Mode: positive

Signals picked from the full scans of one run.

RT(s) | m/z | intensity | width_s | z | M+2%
217 | 998.097 | 3.0e3 | 3 | - | -
217 | 199.130 | 4.5e3 | 1 | - | -
217 | 217.101 | 4.0e3 | 2 | - | -
217 | 295.049 | 3.8e3 | 3 | - | -
217 | 363.215 | 2.6e3 | 2 | - | -
218 | 233.202 | 1.2e4 | 3 | 1 | -
218 | 312.153 | 3.5e3 | 2 | - | -
218 | 646.575 | 2.7e3 | 3 | - | -
219 | 456.188 | 2.8e3 | 2 | - | -
219 | 768.422 | 6.5e3 | 3 | - | -
219 | 732.559 | 2.5e3 | 2 | - | -
219 | 371.264 | 2.4e3 | 20 | 2 | -
219 | 921.901 | 5.9e3 | 3 | - | -
219 | 921.706 | 5.4e3 | 2 | - | -
219 | 922.103 | 5.2e3 | 3 | - | -
219 | 922.308 | 3.8e3 | 3 | - | -
219 | 921.503 | 2.4e3 | 3 | - | -
219 | 768.262 | 4.5e3 | 3 | 3 | -
219 | 768.752 | 4.4e3 | 3 | - | -
219 | 236.999 | 2.9e3 | 29 | - | -
219 | 760.576 | 2.7e3 | 6 | - | -
220 | 255.945 | 1.6e4 | 11 | - | -
221 | 884.677 | 3.7e3 | 2 | - | -
221 | 737.404 | 3.5e3 | 2 | 3 | -
221 | 737.240 | 3.2e3 | 2 | 3 | -
221 | 884.880 | 2.8e3 | 2 | - | -
221 | 703.575 | 4.0e3 | 20 | - | -
221 | 885.085 | 2.6e3 | 3 | - | -
222 | 245.914 | 2.6e3 | 2 | - | -
222 | 959.920 | 4.4e3 | 2 | 2 | -
222 | 950.935 | 4.3e3 | 2 | - | -
222 | 959.664 | 2.6e3 | 3 | 2 | -
223 | 950.187 | 2.9e3 | 2 | 2 | -
223 | 955.924 | 2.5e3 | 3 | - | -
223 | 732.558 | 2.4e3 | 3 | - | -
223 | 903.912 | 2.4e3 | 2 | - | -
223 | 818.843 | 2.3e3 | 3 | - | -
224 | 729.852 | 5.7e3 | 2 | 2 | -
224 | 748.824 | 5.0e3 | 3 | 2 | -
224 | 256.954 | 2.9e3 | 33 | - | -
224 | 740.836 | 2.5e3 | 3 | - | -
224 | 781.544 | 2.4e3 | 3 | - | -
224 | 257.979 | 5.5e3 | 3 | - | -
224 | 725.554 | 2.3e3 | 11 | - | -
224 | 782.559 | 2.6e3 | 6 | - | -
225 | 298.039 | 2.2e3 | 4 | - | -
225 | 337.225 | 9.0e3 | 2 | 1 | -
225 | 177.953 | 3.2e3 | 18 | - | -
225 | 168.023 | 2.5e3 | 82 | - | -
225 | 724.837 | 2.4e3 | 2 | - | -
226 | 264.121 | 4.8e3 | 3 | - | -
226 | 914.094 | 1.6e4 | 2 | - | -
226 | 910.920 | 8.6e3 | 2 | 2 | -
226 | 914.693 | 5.4e3 | 3 | - | -
226 | 620.266 | 4.9e3 | 2 | 3 | -
226 | 761.586 | 4.8e3 | 2 | 1 | -
226 | 929.891 | 2.7e3 | 2 | 2 | -
226 | 620.932 | 2.5e3 | 2 | - | -
227 | 761.913 | 1.6e4 | 3 | - | -
227 | 914.297 | 1.4e4 | 3 | - | -
227 | 913.892 | 1.3e4 | 2 | 1 | -
227 | 761.746 | 1.1e4 | 3 | 3 | -
227 | 914.496 | 9.3e3 | 2 | - | -
227 | 762.248 | 9.1e3 | 3 | - | -
227 | 761.577 | 6.2e3 | 3 | 1 | -
227 | 913.690 | 4.7e3 | 3 | - | -
227 | 921.893 | 4.0e3 | 2 | - | -
227 | 922.081 | 3.3e3 | 2 | - | -
227 | 768.069 | 2.9e3 | 2 | 3 | -
227 | 768.241 | 2.7e3 | 4 | 3 | -
227 | 921.477 | 2.7e3 | 2 | - | -
227 | 921.677 | 3.4e3 | 3 | - | -
227 | 557.016 | 7.5e3 | 2 | 1 | -
227 | 535.035 | 5.5e3 | 3 | 1 | -
227 | 401.116 | 2.9e3 | 3 | - | -
228 | 249.915 | 2.3e3 | 9 | - | -
228 | 199.188 | 3.9e3 | 41 | - | -
228 | 391.164 | 2.6e3 | 2 | - | -
228 | 505.722 | 2.6e3 | 2 | - | -
228 | 245.914 | 2.3e3 | 18 | - | -
228 | 461.150 | 8.5e3 | 2 | 1 | 34
229 | 732.553 | 3.0e3 | 11 | - | -
229 | 758.568 | 1.3e4 | 23 | - | -
229 | 928.254 | 3.6e3 | 2 | - | -
229 | 808.582 | 3.3e3 | 9 | - | -
229 | 928.449 | 2.9e3 | 2 | - | -
229 | 928.049 | 2.5e3 | 2 | - | -
229 | 844.455 | 4.7e3 | 3 | - | -
229 | 844.051 | 4.6e3 | 2 | - | -
229 | 844.651 | 3.5e3 | 3 | - | -
229 | 204.175 | 3.4e3 | 2 | - | -
229 | 928.648 | 3.0e3 | 2 | - | -
230 | 657.825 | 1.5e4 | 2 | 2 | -
230 | 844.250 | 6.0e3 | 3 | - | -
230 | 668.812 | 5.8e3 | 3 | 2 | -
230 | 687.787 | 3.7e3 | 2 | 2 | -
230 | 695.769 | 3.5e3 | 2 | - | -
230 | 773.877 | 3.2e3 | 2 | - | -
230 | 464.185 | 2.3e3 | 2 | - | -
230 | 387.137 | 7.0e3 | 2 | - | -
230 | 409.122 | 3.9e3 | 3 | - | -
230 | 315.177 | 2.7e3 | 3 | - | -
230 | 760.581 | 4.0e3 | 7 | - | -
231 | 361.202 | 3.2e3 | 2 | - | -
231 | 882.958 | 2.6e3 | 3 | - | -
231 | 847.136 | 2.6e3 | 3 | 3 | -
231 | 389.250 | 2.4e3 | 3 | - | -
232 | 754.522 | 2.7e3 | 4 | - | -
232 | 847.299 | 2.6e3 | 2 | - | -
232 | 950.638 | 8.1e3 | 3 | - | -
232 | 950.795 | 5.7e3 | 5 | - | -
232 | 885.310 | 2.5e3 | 3 | - | -
232 | 726.403 | 2.4e3 | 2 | - | -
233 | 398.762 | 3.4e3 | 26 | - | -
234 | 817.381 | 4.7e3 | 3 | - | -
234 | 806.564 | 3.5e3 | 9 | - | -
234 | 784.585 | 5.8e3 | 16 | - | -
234 | 946.404 | 3.3e3 | 3 | - | -
234 | 917.003 | 3.1e3 | 2 | - | -
234 | 783.561 | 2.4e3 | 3 | - | -
235 | 781.549 | 3.3e3 | 5 | - | -
235 | 423.137 | 3.6e3 | 2 | - | -
235 | 759.573 | 5.9e3 | 13 | - | -
235 | 298.043 | 2.5e3 | 21 | - | -
236 | 810.600 | 3.5e3 | 8 | - | -
236 | 782.563 | 4.6e3 | 18 | - | -
236 | 834.444 | 3.4e3 | 7 | - | -
236 | 834.297 | 2.9e3 | 4 | - | -
236 | 993.509 | 2.5e3 | 3 | - | -
236 | 732.559 | 2.4e3 | 3 | - | -
237 | 760.583 | 6.3e3 | 14 | 1 | -
237 | 780.552 | 5.4e3 | 20 | - | -
237 | 150.037 | 3.4e3 | 4 | - | -
237 | 415.378 | 8.8e3 | 1 | - | -
237 | 282.907 | 3.2e3 | 9 | - | -
238 | 774.982 | 3.6e3 | 2 | - | -
238 | 806.556 | 3.1e3 | 4 | - | -
238 | 841.445 | 4.7e3 | 4 | - | -
239 | 786.597 | 4.1e3 | 21 | - | -
239 | 783.577 | 2.5e3 | 4 | - | -
240 | 785.592 | 3.9e3 | 9 | - | -
240 | 946.508 | 3.6e3 | 2 | - | -
240 | 714.369 | 6.1e3 | 3 | - | -
240 | 715.050 | 3.4e3 | 2 | - | -
241 | 232.138 | 2.3e3 | 2 | - | -
241 | 101.950 | 7.7e3 | 1 | - | -
241 | 188.917 | 6.4e3 | 1 | - | -
241 | 888.059 | 4.8e3 | 4 | - | -
241 | 887.913 | 4.6e3 | 3 | - | -
241 | 888.201 | 4.3e3 | 3 | - | -
241 | 777.177 | 3.5e3 | 3 | - | -
241 | 777.055 | 3.0e3 | 3 | - | -
241 | 777.299 | 2.5e3 | 2 | - | -
242 | 887.772 | 5.5e3 | 3 | - | -
242 | 776.924 | 3.1e3 | 4 | - | -
242 | 660.096 | 2.8e3 | 1 | - | -
242 | 738.056 | 3.7e3 | 2 | 3 | -
243 | 784.582 | 4.0e3 | 6 | - | -
243 | 249.915 | 2.4e3 | 5 | - | -
244 | 841.504 | 2.3e3 | 2 | - | -
245 | 760.594 | 5.1e3 | 3 | - | -
246 | 759.577 | 3.8e3 | 3 | - | -
246 | 788.617 | 4.2e3 | 8 | - | -
246 | 427.266 | 3.5e3 | 3 | - | -
246 | 862.597 | 2.9e3 | 3 | - | -
247 | 760.574 | 3.9e3 | 2 | - | -
247 | 885.996 | 3.2e3 | 2 | - | -
247 | 409.121 | 3.0e3 | 2 | - | -
247 | 296.117 | 3.7e3 | 2 | - | -
248 | 788.619 | 3.3e3 | 11 | - | -
248 | 299.110 | 5.6e3 | 3 | - | -
248 | 932.895 | 3.8e3 | 4 | - | -
248 | 934.896 | 3.7e3 | 2 | - | -
248 | 782.576 | 3.6e3 | 2 | - | -
248 | 798.962 | 2.8e3 | 3 | - | -
248 | 807.574 | 2.4e3 | 3 | - | -
249 | 988.829 | 1.5e4 | 3 | - | -
249 | 987.528 | 8.7e3 | 2 | - | -
249 | 810.604 | 3.7e3 | 8 | - | -
249 | 988.887 | 1.4e4 | 3 | 1 | -
249 | 933.670 | 9.0e3 | 3 | - | -
249 | 933.946 | 8.5e3 | 3 | - | -
249 | 991.117 | 7.0e3 | 3 | - | -
249 | 990.004 | 5.8e3 | 4 | - | -
249 | 989.059 | 5.6e3 | 3 | - | -
249 | 884.795 | 4.9e3 | 3 | - | -
249 | 991.240 | 4.3e3 | 4 | - | -
249 | 935.891 | 4.2e3 | 2 | - | -
249 | 993.000 | 2.9e3 | 3 | - | -
249 | 990.938 | 7.6e3 | 4 | - | -
249 | 990.760 | 5.9e3 | 3 | - | -
249 | 992.409 | 4.0e3 | 2 | - | -
249 | 937.058 | 3.3e3 | 3 | - | -
249 | 934.995 | 3.3e3 | 2 | - | -
249 | 935.166 | 2.9e3 | 3 | - | -
250 | 937.113 | 2.8e3 | 3 | - | -
250 | 988.946 | 9.2e3 | 3 | - | -
250 | 812.857 | 2.5e3 | 3 | - | -
250 | 375.233 | 2.2e3 | 1 | - | -
251 | 760.568 | 2.9e3 | 2 | - | -
252 | 213.145 | 3.0e3 | 2 | - | -
252 | 282.903 | 2.7e3 | 3 | - | -
252 | 627.540 | 2.3e3 | 3 | - | -
253 | 487.155 | 3.2e3 | 2 | - | -
253 | 781.675 | 2.9e3 | 2 | - | -
253 | 357.137 | 3.1e3 | 4 | - | -
253 | 266.174 | 4.4e3 | 2 | - | -
253 | 226.178 | 3.1e3 | 2 | - | -
253 | 256.951 | 2.5e3 | 8 | - | -
253 | 861.976 | 2.2e3 | 3 | - | -
255 | 307.180 | 6.1e3 | 3 | - | -
255 | 255.945 | 1.2e4 | 2 | - | -
255 | 314.137 | 5.4e3 | 3 | - | -
255 | 730.246 | 3.0e3 | 3 | - | -
255 | 147.039 | 2.3e3 | 4 | - | -
256 | 929.131 | 1.6e4 | 4 | - | -
256 | 929.314 | 1.0e4 | 4 | - | -
256 | 837.185 | 2.5e3 | 2 | - | -
256 | 356.076 | 2.5e3 | 2 | - | -
256 | 800.727 | 2.4e3 | 3 | - | -
256 | 929.407 | 8.2e3 | 2 | - | -
256 | 945.955 | 4.2e3 | 3 | - | -
256 | 851.706 | 1.3e4 | 4 | - | -
256 | 851.871 | 1.2e4 | 4 | - | -
256 | 852.038 | 7.9e3 | 4 | - | -
256 | 786.340 | 7.4e3 | 3 | - | -
256 | 852.205 | 4.1e3 | 4 | - | -
256 | 931.129 | 2.5e3 | 3 | - | -
256 | 932.403 | 2.5e3 | 2 | - | -
256 | 189.121 | 2.4e3 | 2 | - | -
257 | 867.375 | 3.6e3 | 5 | - | -
257 | 946.319 | 3.4e3 | 3 | - | -
257 | 290.074 | 6.5e3 | 4 | - | -
257 | 292.073 | 3.0e3 | 4 | - | -
257 | 759.577 | 2.5e3 | 5 | - | -
258 | 202.215 | 7.1e3 | 2 | - | -
259 | 353.230 | 3.5e3 | 3 | - | -
259 | 760.587 | 2.7e3 | 3 | - | -
259 | 262.113 | 4.9e3 | 2 | - | -
259 | 249.918 | 2.3e3 | 3 | - | -
260 | 759.569 | 2.4e3 | 3 | - | -
260 | 841.953 | 4.9e3 | 3 | - | -
260 | 199.184 | 9.1e3 | 4 | - | -
260 | 918.408 | 6.2e3 | 6 | - | -
260 | 852.036 | 3.6e3 | 3 | - | -
261 | 262.236 | 6.0e3 | 2 | - | -
261 | 786.422 | 2.6e3 | 3 | - | -
262 | 627.532 | 3.1e3 | 16 | - | -
263 | 929.321 | 3.0e3 | 4 | - | -
263 | 323.080 | 2.7e3 | 3 | - | -
264 | 245.138 | 5.8e3 | 2 | - | -
264 | 163.074 | 3.6e3 | 3 | - | -
264 | 218.974 | 2.2e3 | 8 | - | -
264 | 226.215 | 3.4e3 | 3 | - | -
264 | 627.542 | 2.5e3 | 2 | - | -
265 | 256.951 | 3.0e3 | 3 | - | -
265 | 857.122 | 2.5e3 | 3 | - | -
265 | 274.965 | 2.5e3 | 12 | - | -
266 | 210.186 | 2.9e3 | 3 | - | -
266 | 245.914 | 2.4e3 | 5 | - | -
266 | 256.954 | 3.2e3 | 4 | - | -
266 | 786.592 | 2.3e3 | 6 | - | -
267 | 245.917 | 2.3e3 | 5 | - | -
268 | 282.907 | 4.1e3 | 29 | - | -
269 | 867.615 | 2.6e3 | 2 | - | -
270 | 192.137 | 2.3e3 | 4 | - | -
271 | 318.879 | 1.1e4 | 2 | - | -
271 | 151.035 | 7.1e3 | 109 | - | -
271 | 280.098 | 4.8e3 | 2 | - | -
271 | 627.532 | 2.8e3 | 4 | - | -
271 | 249.918 | 2.5e3 | 4 | - | -
272 | 255.942 | 1.5e4 | 20 | - | -
272 | 185.022 | 3.6e3 | 6 | - | -
272 | 256.951 | 3.0e3 | 6 | - | -
272 | 181.121 | 2.9e3 | 3 | - | -
272 | 249.915 | 2.5e3 | 4 | - | -
273 | 236.999 | 2.8e3 | 37 | - | -
273 | 260.922 | 2.3e3 | 6 | - | -
273 | 782.566 | 2.4e3 | 4 | - | -
274 | 557.220 | 6.2e3 | 3 | 1 | -
275 | 938.577 | 3.6e3 | 3 | - | -
275 | 938.398 | 3.9e3 | 3 | - | -
275 | 282.907 | 3.5e3 | 4 | - | -
276 | 265.190 | 3.8e3 | 3 | - | -
277 | 257.975 | 5.2e3 | 105 | - | -
277 | 338.174 | 2.4e3 | 2 | - | -
277 | 367.135 | 8.1e3 | 3 | 1 | -
278 | 250.174 | 4.7e3 | 6 | - | -
279 | 260.922 | 2.3e3 | 3 | - | -
280 | 255.942 | 1.5e4 | 7 | - | -
280 | 301.075 | 3.6e3 | 70 | - | -
280 | 115.961 | 3.0e3 | 46 | - | -
280 | 249.915 | 2.6e3 | 5 | - | -
281 | 362.193 | 4.6e3 | 3 | - | -
281 | 260.925 | 2.4e3 | 5 | - | -
282 | 245.914 | 2.5e3 | 29 | - | -
282 | 760.583 | 2.9e3 | 30 | - | -
282 | 70.012 | 2.6e3 | 103 | - | -
282 | 274.965 | 2.5e3 | 7 | - | -
283 | 344.212 | 4.5e3 | 3 | 1 | -
283 | 247.176 | 3.9e3 | 3 | - | -
284 | 308.125 | 5.0e3 | 3 | - | -
284 | 270.168 | 2.5e3 | 3 | - | -
284 | 156.040 | 5.9e3 | 255 | 2 | -
284 | 204.889 | 2.3e3 | 126 | - | -
285 | 165.046 | 4.2e3 | 256 | - | -
285 | 261.110 | 2.8e3 | 7 | - | -
286 | 256.954 | 3.3e3 | 3 | - | -
286 | 236.999 | 3.2e3 | 16 | - | -
286 | 115.964 | 2.6e3 | 5 | - | -
287 | 359.289 | 6.3e3 | 3 | 1 | -
287 | 215.092 | 4.1e3 | 140 | - | -
287 | 260.166 | 9.3e3 | 3 | - | -
287 | 206.191 | 2.4e3 | 3 | - | -
287 | 218.974 | 2.3e3 | 8 | - | -
287 | 147.034 | 2.6e3 | 38 | - | -
288 | 231.907 | 6.3e3 | 137 | - | -
288 | 282.903 | 3.9e3 | 3 | - | -
288 | 219.896 | 3.8e3 | 85 | - | -
290 | 167.548 | 2.9e3 | 141 | - | -
291 | 272.933 | 9.0e3 | 77 | - | -
291 | 282.903 | 4.2e3 | 2 | - | -
291 | 56.966 | 2.3e3 | 126 | - | -
291 | 309.131 | 1.5e4 | 3 | 1 | -
291 | 272.936 | 8.5e3 | 4 | - | -
291 | 365.279 | 2.8e3 | 2 | - | -
291 | 173.929 | 2.5e3 | 43 | - | -
292 | 255.942 | 1.6e4 | 6 | - | -
292 | 255.157 | 3.6e3 | 3 | - | -
292 | 249.915 | 2.6e3 | 10 | - | -
292 | 261.107 | 2.6e3 | 3 | - | -
292 | 365.274 | 2.5e3 | 3 | - | -
292 | 304.260 | 6.3e3 | 3 | 1 | -
293 | 158.961 | 7.6e3 | 125 | - | -
293 | 171.992 | 3.2e3 | 101 | - | -
293 | 261.110 | 2.5e3 | 4 | - | -
293 | 350.139 | 2.6e3 | 3 | - | -
293 | 260.922 | 2.6e3 | 7 | - | -
294 | 255.945 | 1.5e4 | 2 | - | -
294 | 171.138 | 3.3e3 | 3 | - | -
294 | 256.263 | 3.1e3 | 3 | - | -
294 | 272.933 | 8.8e3 | 3 | - | -
294 | 173.927 | 2.4e3 | 4 | - | -
295 | 219.896 | 3.6e3 | 33 | - | -
296 | 255.942 | 1.6e4 | 6 | - | -
296 | 288.287 | 6.5e3 | 3 | 1 | -
296 | 318.299 | 4.4e3 | 3 | - | -
296 | 176.971 | 2.8e3 | 110 | - | -
296 | 225.908 | 2.7e3 | 3 | - | -
297 | 344.219 | 5.8e3 | 3 | - | -
297 | 260.922 | 2.5e3 | 4 | - | -
298 | 90.526 | 4.2e3 | 58 | - | -
298 | 249.922 | 2.2e3 | 2 | - | -
299 | 245.077 | 5.0e3 | 2 | - | -
299 | 358.226 | 2.7e3 | 3 | - | -
299 | 288.287 | 9.4e3 | 2 | 1 | -
299 | 385.304 | 8.5e3 | 3 | 1 | -
299 | 149.022 | 2.7e3 | 2 | - | -
299 | 147.034 | 2.2e3 | 3 | - | -
299 | 173.929 | 2.5e3 | 84 | - | -
300 | 184.002 | 1.1e4 | 120 | - | -
301 | 316.057 | 1.1e4 | 2 | - | -
301 | 318.879 | 8.9e3 | 2 | - | -
301 | 280.098 | 5.3e3 | 2 | - | -
301 | 229.143 | 3.3e3 | 4 | - | -
301 | 167.011 | 1.6e4 | 104 | - | -
301 | 272.933 | 9.2e3 | 14 | - | -
301 | 169.045 | 4.7e3 | 59 | - | -
301 | 169.976 | 2.3e3 | 105 | - | -
301 | 760.583 | 2.6e3 | 18 | - | -
301 | 225.908 | 2.5e3 | 3 | - | -
302 | 272.257 | 7.8e3 | 3 | - | -
302 | 512.331 | 5.0e3 | 3 | - | -
302 | 236.999 | 2.9e3 | 5 | - | -
302 | 261.110 | 2.6e3 | 5 | - | -
302 | 254.246 | 5.4e3 | 2 | - | -
302 | 282.907 | 4.2e3 | 9 | - | -
302 | 218.974 | 2.3e3 | 14 | - | -
303 | 260.925 | 2.3e3 | 6 | - | -
304 | 256.951 | 3.2e3 | 3 | - | -
306 | 231.907 | 6.3e3 | 37 | - | -
306 | 443.232 | 6.2e3 | 3 | 1 | -
306 | 790.559 | 2.8e3 | 27 | - | -
306 | 244.264 | 4.0e3 | 2 | - | -
306 | 332.297 | 2.2e3 | 3 | - | -
306 | 255.942 | 1.6e4 | 22 | - | -
306 | 535.205 | 1.1e4 | 3 | 1 | 104
306 | 318.104 | 7.5e3 | 4 | 1 | 45
307 | 208.943 | 4.1e3 | 123 | - | -
307 | 261.110 | 2.5e3 | 2 | - | -
307 | 229.142 | 2.3e3 | 3 | - | -
307 | 256.954 | 3.3e3 | 8 | - | -
307 | 274.273 | 2.6e3 | 2 | - | -
307 | 218.151 | 4.4e3 | 118 | - | -
307 | 90.507 | 4.1e3 | 7 | - | -
308 | 274.965 | 2.4e3 | 33 | - | -
308 | 260.925 | 2.3e3 | 5 | - | -
309 | 134.117 | 7.4e3 | 127 | - | -
309 | 225.911 | 2.6e3 | 2 | - | -
309 | 254.249 | 2.9e3 | 3 | - | -
